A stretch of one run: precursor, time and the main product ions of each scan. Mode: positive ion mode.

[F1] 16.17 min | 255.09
81.0724 [0.036]
109.1156 [0.184]
123.1276 [0.044]
135.0818 [0.164]
149.0697 [0.707]
203.0580 [0.031]
205.1966 [1.000]
213.0709 [0.055]
227.1397 [0.021]
240.1226 [0.053]

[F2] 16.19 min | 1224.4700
555.1538 [0.034]
565.1661 [0.035]
692.1567 [0.099]
906.2894 [0.051]
907.3431 [0.075]
979.2535 [0.056]
995.5242 [0.040]
1053.5959 [0.064]
1065.5479 [0.051]
1079.6036 [0.045]
1083.4622 [0.022]
1097.3309 [1.000]
1180.3783 [0.324]
1206.4563 [0.129]

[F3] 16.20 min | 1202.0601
528.2891 [0.215]
627.3718 [0.244]
696.5702 [0.226]
1028.7919 [0.221]
1055.4594 [0.358]
1072.1799 [0.386]
1073.2188 [0.335]
1074.5768 [0.591]
1095.0576 [0.297]
1109.4908 [0.397]
1156.2448 [1.000]
1157.2803 [0.441]
1182.7887 [0.500]
1183.5344 [0.264]

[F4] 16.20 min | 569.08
340.8484 [0.027]
368.8514 [0.091]
430.6588 [0.135]
497.4632 [0.196]
498.6868 [0.035]
508.7467 [0.044]
509.4450 [0.125]
511.2791 [1.000]
512.6782 [0.072]
538.0623 [0.026]
541.0464 [0.130]
550.4700 [0.024]
551.2783 [0.046]
560.1360 [0.034]

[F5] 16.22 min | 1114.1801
870.9998 [0.242]
942.0492 [0.272]
969.0875 [0.507]
980.7471 [0.366]
982.4784 [0.477]
985.2401 [0.379]
986.3575 [0.927]
1015.1774 [0.325]
1067.7645 [0.342]
1069.5278 [1.000]
1070.8190 [0.310]
1080.3296 [0.291]
1095.1727 [0.707]
1096.8030 [0.284]

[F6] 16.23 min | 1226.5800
692.2791 [0.079]
907.3091 [0.134]
908.4200 [0.071]
1054.7806 [0.087]
1096.6161 [0.063]
1097.3612 [0.540]
1098.3827 [1.000]
1099.4711 [0.214]
1180.2561 [0.163]
1180.8623 [0.073]
1181.5381 [0.262]
1182.5223 [0.076]
1206.4973 [0.097]
1207.5211 [0.153]

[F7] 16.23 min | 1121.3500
659.3354 [0.792]
728.4868 [0.979]
745.1216 [1.000]
859.9427 [0.512]
860.7542 [0.535]
898.1816 [0.539]
979.9567 [0.404]
981.2557 [0.689]
988.1608 [0.436]
1007.2390 [0.865]
1042.8477 [0.488]
1086.5939 [0.528]
1101.9387 [0.824]
1106.7412 [0.447]

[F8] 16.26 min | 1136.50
648.2251 [0.088]
775.3066 [0.040]
878.3706 [0.192]
879.8718 [0.047]
880.4945 [0.134]
977.3267 [0.123]
994.8895 [0.156]
995.5717 [0.506]
1003.5768 [0.036]
1021.2898 [1.000]
1038.7913 [0.082]
1039.4883 [0.181]
1118.1603 [0.191]
1118.8069 [0.079]

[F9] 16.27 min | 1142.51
607.3718 [0.100]
649.3437 [0.127]
796.4310 [0.221]
797.2902 [1.000]
881.2388 [0.320]
980.9382 [0.141]
994.3326 [0.463]
997.4204 [0.166]
1043.2532 [0.372]
1096.5270 [0.097]
1097.4867 [0.558]
1098.4061 [0.750]
1123.3821 [0.125]
1124.3549 [0.115]

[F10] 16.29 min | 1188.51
550.0767 [0.244]
878.2410 [0.427]
897.1101 [0.300]
1026.1780 [0.308]
1040.6001 [0.354]
1041.5498 [0.494]
1057.8737 [0.850]
1059.2222 [0.717]
1116.6217 [0.324]
1129.3607 [0.252]
1143.1931 [1.000]
1151.4427 [0.243]
1169.2628 [0.279]
1169.9933 [0.505]

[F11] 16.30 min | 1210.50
692.4370 [0.083]
706.3301 [0.359]
848.3043 [0.090]
879.2745 [0.289]
892.3644 [0.209]
893.2585 [0.082]
951.2546 [0.108]
1051.3782 [0.113]
1082.7637 [0.097]
1083.4399 [0.903]
1148.2893 [0.086]
1165.7097 [0.129]
1166.4342 [1.000]
1192.4290 [0.492]

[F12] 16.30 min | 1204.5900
809.1192 [0.033]
810.2362 [0.062]
877.0393 [0.048]
894.1825 [0.280]
895.1034 [0.473]
911.8987 [0.051]
913.1276 [0.176]
1056.0333 [0.142]
1056.8909 [0.104]
1057.5471 [0.051]
1072.6797 [0.069]
1073.4333 [0.340]
1074.2953 [1.000]
1185.2223 [0.055]

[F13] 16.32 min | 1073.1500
547.9929 [0.251]
636.1483 [0.350]
681.2773 [0.193]
705.3217 [0.760]
727.1337 [0.156]
827.4923 [0.225]
943.4177 [0.201]
944.8459 [0.197]
1025.4552 [0.274]
1027.9202 [1.000]
1028.5663 [0.851]
1036.7802 [0.282]
1043.9540 [0.158]
1054.2849 [0.323]

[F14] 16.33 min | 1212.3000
642.2627 [0.325]
692.2959 [0.231]
706.1401 [0.330]
707.1572 [0.213]
879.2885 [0.201]
892.2357 [0.245]
893.3026 [0.245]
1083.4585 [0.914]
1084.4215 [1.000]
1085.5559 [0.378]
1166.4344 [0.959]
1167.4718 [0.849]
1192.4070 [0.439]
1193.4377 [0.464]

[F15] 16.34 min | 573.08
214.1370 [0.513]
262.2424 [1.000]
361.2319 [0.711]
385.2141 [0.469]
402.2437 [0.555]
441.2837 [0.606]
462.9669 [0.492]
482.0670 [0.615]
499.0920 [0.520]
500.9451 [0.522]
512.9276 [0.815]
528.8297 [0.526]
537.2737 [0.912]
541.8090 [0.916]

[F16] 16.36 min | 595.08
383.3099 [0.279]
395.2703 [0.409]
435.6677 [0.281]
477.0082 [0.343]
481.1302 [0.335]
513.3420 [1.000]
519.4890 [0.327]
550.3990 [0.241]
563.6135 [0.467]
564.2580 [0.238]
565.8902 [0.438]
576.1065 [0.509]
576.9669 [0.347]
579.1494 [0.288]

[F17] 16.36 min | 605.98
451.2972 [0.021]
461.4979 [0.023]
527.0853 [0.092]
531.3961 [0.021]
531.9971 [0.044]
540.5029 [0.203]
541.1169 [1.000]
541.9037 [0.131]
542.5404 [0.050]
543.3556 [0.022]
544.1353 [0.030]

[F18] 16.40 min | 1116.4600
489.2129 [0.034]
511.1065 [0.097]
512.1509 [0.056]
764.1198 [0.055]
781.9079 [0.134]
825.1487 [0.041]
838.2385 [0.070]
839.1162 [0.148]
982.1534 [0.041]
985.6041 [0.125]
986.3615 [0.197]
999.2155 [0.246]
1000.1134 [1.000]
1097.1241 [0.043]

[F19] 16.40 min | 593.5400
312.8364 [0.374]
341.8510 [0.239]
389.1074 [0.236]
481.2485 [0.243]
499.9839 [0.255]
528.8502 [1.000]
548.3882 [0.263]
549.1272 [0.437]
557.8869 [0.262]
574.7394 [0.820]
575.5259 [0.424]
576.1285 [0.331]
576.7585 [0.479]
583.9727 [0.994]

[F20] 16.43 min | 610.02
203.1888 [0.547]
425.4190 [0.463]
462.0179 [0.260]
489.0677 [0.272]
491.1570 [0.434]
521.8884 [0.234]
536.2374 [0.514]
538.3687 [0.926]
553.2479 [0.434]
555.1565 [0.243]
564.9681 [0.301]
580.0348 [0.345]
590.6011 [0.325]
591.2822 [1.000]

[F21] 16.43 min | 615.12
468.0754 [0.035]
469.1659 [0.098]
535.6157 [0.041]
539.6929 [0.022]
548.8220 [0.244]
549.6345 [1.000]
550.9131 [0.038]
551.6525 [0.021]
552.4637 [0.021]
583.2872 [0.032]

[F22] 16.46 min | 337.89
130.8707 [0.053]
227.2566 [0.122]
230.9946 [0.198]
251.0124 [0.176]
263.2470 [0.122]
265.9651 [0.065]
278.2450 [0.041]
294.1890 [0.163]
300.0326 [0.048]
319.1854 [1.000]

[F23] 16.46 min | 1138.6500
634.2485 [0.039]
635.2373 [0.026]
879.1582 [0.032]
906.4543 [0.025]
964.0673 [0.024]
978.4619 [0.051]
995.3113 [0.176]
996.4188 [1.000]
997.4983 [0.241]
1022.3569 [0.150]
1023.3448 [0.025]
1093.5924 [0.039]
1119.3850 [0.093]
1120.3734 [0.029]

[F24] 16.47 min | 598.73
453.3854 [0.104]
512.3533 [0.035]
520.2292 [0.060]
533.4113 [0.108]
534.1378 [1.000]
535.2947 [0.032]
540.0847 [0.027]
555.0114 [0.085]

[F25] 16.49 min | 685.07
333.2202 [0.072]
351.2479 [0.146]
357.1458 [0.151]
372.9075 [0.070]
375.2458 [0.119]
517.0742 [0.081]
551.1230 [0.062]
569.1784 [0.209]
586.9838 [0.062]
615.1770 [0.118]
648.5134 [0.051]
649.2729 [0.081]
666.6149 [0.224]
667.3909 [1.000]

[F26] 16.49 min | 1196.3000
565.2156 [0.074]
692.0247 [0.157]
878.6550 [0.086]
879.3436 [0.089]
951.4574 [0.076]
1068.6981 [0.182]
1069.4004 [1.000]
1137.0522 [0.146]
1137.7090 [0.192]
1150.8386 [0.075]
1152.1569 [0.328]
1152.8546 [0.103]
1177.5338 [0.084]
1178.4930 [0.176]

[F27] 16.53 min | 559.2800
227.0518 [0.105]
302.1609 [0.103]
344.2352 [0.101]
361.3727 [0.149]
369.1802 [0.098]
412.0172 [0.109]
450.4181 [0.172]
461.0387 [0.131]
477.7511 [0.523]
478.7757 [0.198]
493.9453 [0.260]
523.0753 [0.104]
540.9468 [1.000]
549.3608 [0.289]

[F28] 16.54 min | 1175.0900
865.8367 [0.223]
867.0653 [0.153]
883.7590 [0.229]
931.4139 [0.111]
1027.4384 [0.283]
1028.4631 [0.183]
1045.1583 [1.000]
1105.3668 [0.142]
1114.0764 [0.120]
1129.0630 [0.142]
1130.1486 [0.322]
1131.1283 [0.437]
1155.8882 [0.191]
1156.7076 [0.113]

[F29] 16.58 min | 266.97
157.0940 [0.205]
158.8824 [0.481]
169.1967 [0.343]
195.1000 [0.219]
195.9887 [0.435]
196.8490 [1.000]
207.1531 [0.737]
211.1328 [0.372]
222.9301 [0.416]
224.8298 [0.200]
229.0839 [0.531]
229.8941 [0.925]
239.2375 [0.943]
248.9975 [0.613]

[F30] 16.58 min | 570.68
355.9744 [0.037]
424.3936 [0.103]
490.4654 [0.030]
491.1838 [0.163]
491.9237 [0.035]
498.9310 [0.031]
504.4941 [0.240]
505.2731 [1.000]
506.7332 [0.042]
511.4212 [0.056]
512.1039 [0.131]
512.8179 [0.046]
560.4644 [0.043]
561.1647 [0.025]

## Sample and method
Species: Okeania lorea
MS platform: LTQ Advantage Max spectrometer
Study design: Cyanobacterial samples identified as Okeania lorea were analysed by LC-MS/MS for GNPS molecular networking.
Method: LTQ Advantage Max
Study: Cyanobacteria, Okeania lorea
Repository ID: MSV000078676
